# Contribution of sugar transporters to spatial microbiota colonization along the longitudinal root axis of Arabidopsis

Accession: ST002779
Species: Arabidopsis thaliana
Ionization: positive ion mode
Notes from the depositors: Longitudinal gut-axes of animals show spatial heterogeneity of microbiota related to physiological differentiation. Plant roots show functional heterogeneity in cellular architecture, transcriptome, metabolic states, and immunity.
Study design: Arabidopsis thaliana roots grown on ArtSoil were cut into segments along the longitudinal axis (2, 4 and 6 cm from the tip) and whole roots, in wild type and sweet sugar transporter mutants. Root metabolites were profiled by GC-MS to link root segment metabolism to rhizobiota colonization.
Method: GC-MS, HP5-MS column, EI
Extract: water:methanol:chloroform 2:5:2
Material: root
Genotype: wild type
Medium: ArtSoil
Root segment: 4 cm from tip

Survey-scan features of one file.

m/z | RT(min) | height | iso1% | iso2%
182.079 | 19.84 | 1.1e4 | - | -
97.035 | 19.84 | 1.0e4 | - | -
114.050 | 19.84 | 9.8e3 | - | -
393.189 | 19.84 | 9.7e3 | 42 | -
270.119 | 19.84 | 9.6e3 | - | -
368.173 | 19.84 | 9.1e3 | - | -
449.216 | 19.84 | 9.0e3 | - | -
343.163 | 19.84 | 9.0e3 | - | -
87.029 | 19.84 | 8.7e3 | - | -
287.123 | 19.84 | 8.6e3 | - | -
310.137 | 19.84 | 8.4e3 | 58 | -
376.185 | 19.84 | 8.0e3 | - | -
278.142 | 19.84 | 7.7e3 | - | -
391.188 | 19.84 | 7.5e3 | - | -
128.065 | 19.84 | 7.5e3 | - | -
213.085 | 19.84 | 7.2e3 | - | -
99.061 | 19.84 | 7.0e3 | - | -
284.131 | 19.84 | 7.0e3 | - | -
405.185 | 19.84 | 6.8e3 | - | -
421.214 | 19.84 | 6.2e3 | - | -
380.177 | 19.84 | 6.0e3 | - | -
67.020 | 19.84 | 5.5e3 | - | -
288.128 | 19.84 | 5.5e3 | - | -
70.036 | 19.84 | 5.5e3 | - | -
315.137 | 19.84 | 5.4e3 | - | -
382.191 | 19.84 | 5.2e3 | - | -
71.023 | 19.84 | 4.8e3 | - | -
475.232 | 19.84 | 4.7e3 | - | -
344.165 | 19.84 | 4.4e3 | - | -
525.253 | 19.84 | 4.4e3 | - | -
195.081 | 19.84 | 4.2e3 | - | -
417.174 | 19.84 | 4.1e3 | - | -
329.143 | 19.84 | 4.1e3 | - | -
330.157 | 19.84 | 4.0e3 | - | -
165.084 | 19.84 | 4.0e3 | - | -
407.199 | 19.84 | 3.9e3 | - | -
126.050 | 19.84 | 3.9e3 | - | -
82.077 | 19.84 | 3.8e3 | - | -
406.190 | 19.84 | 3.7e3 | - | -
311.135 | 19.84 | 3.5e3 | - | -
723.336 | 19.84 | 3.3e3 | - | -
237.102 | 19.84 | 3.1e3 | - | -
419.185 | 19.84 | 3.0e3 | - | -
100.034 | 19.84 | 3.0e3 | - | -
507.226 | 19.84 | 3.0e3 | - | -
289.134 | 19.84 | 2.5e4 | 33 | -
76.033 | 19.84 | 2.1e4 | - | -
208.042 | 19.84 | 2.1e4 | - | -
72.041 | 19.84 | 2.0e4 | - | -
377.176 | 19.84 | 1.8e4 | - | -
364.445 | 19.84 | 1.8e4 | - | -
239.068 | 19.84 | 1.6e4 | 24 | -
209.039 | 19.84 | 1.5e4 | - | -
77.027 | 19.84 | 1.5e4 | - | -
83.017 | 19.84 | 1.5e4 | - | -
370.136 | 19.84 | 1.3e4 | - | -
335.165 | 19.84 | 1.3e4 | 29 | -
119.003 | 19.84 | 1.2e4 | - | -
263.116 | 19.84 | 1.2e4 | 23 | -
116.063 | 19.84 | 1.1e4 | - | -
125.046 | 19.84 | 1.0e4 | - | -
378.180 | 19.84 | 1.0e4 | - | -
371.136 | 19.84 | 9.6e3 | - | -
67.056 | 19.84 | 9.5e3 | - | -
297.114 | 19.84 | 9.5e3 | - | -
301.138 | 19.84 | 8.4e3 | - | -
87.063 | 19.84 | 7.3e3 | - | -
434.218 | 19.84 | 7.2e3 | - | -
565.286 | 19.84 | 7.0e3 | 55 | -
211.082 | 19.84 | 6.4e3 | - | -
323.164 | 19.84 | 6.2e3 | - | -
194.096 | 19.84 | 6.0e3 | - | -
60.033 | 19.84 | 5.8e3 | - | -
269.111 | 19.84 | 5.6e3 | - | -
413.071 | 19.84 | 5.5e3 | - | -
421.211 | 19.84 | 5.5e3 | - | -
288.130 | 19.84 | 5.3e3 | - | -
372.143 | 19.84 | 5.3e3 | - | -
461.971 | 19.84 | 5.2e3 | - | -
359.077 | 19.84 | 5.2e3 | - | -
373.348 | 19.84 | 5.0e3 | - | -
490.075 | 19.84 | 4.2e3 | - | -
88.036 | 19.84 | 4.2e3 | - | -
112.034 | 19.84 | 4.2e3 | - | -
344.168 | 19.84 | 4.2e3 | - | -
462.967 | 19.84 | 3.9e3 | - | -
95.046 | 19.84 | 3.8e3 | - | -
299.091 | 19.84 | 3.8e3 | - | -
66.023 | 19.84 | 3.7e3 | - | -
459.988 | 19.84 | 3.7e3 | - | -
217.570 | 19.84 | 3.7e3 | - | -
535.989 | 19.84 | 3.4e3 | - | -
382.990 | 19.84 | 3.4e3 | - | -
491.072 | 19.84 | 3.4e3 | - | -
351.165 | 19.84 | 3.3e3 | - | -
190.206 | 19.84 | 3.2e3 | - | -
635.290 | 19.84 | 3.1e3 | - | -
369.135 | 19.85 | 2.9e4 | - | -
401.000 | 19.85 | 2.7e4 | 37 | -
267.011 | 19.85 | 2.7e4 | 26 | 20
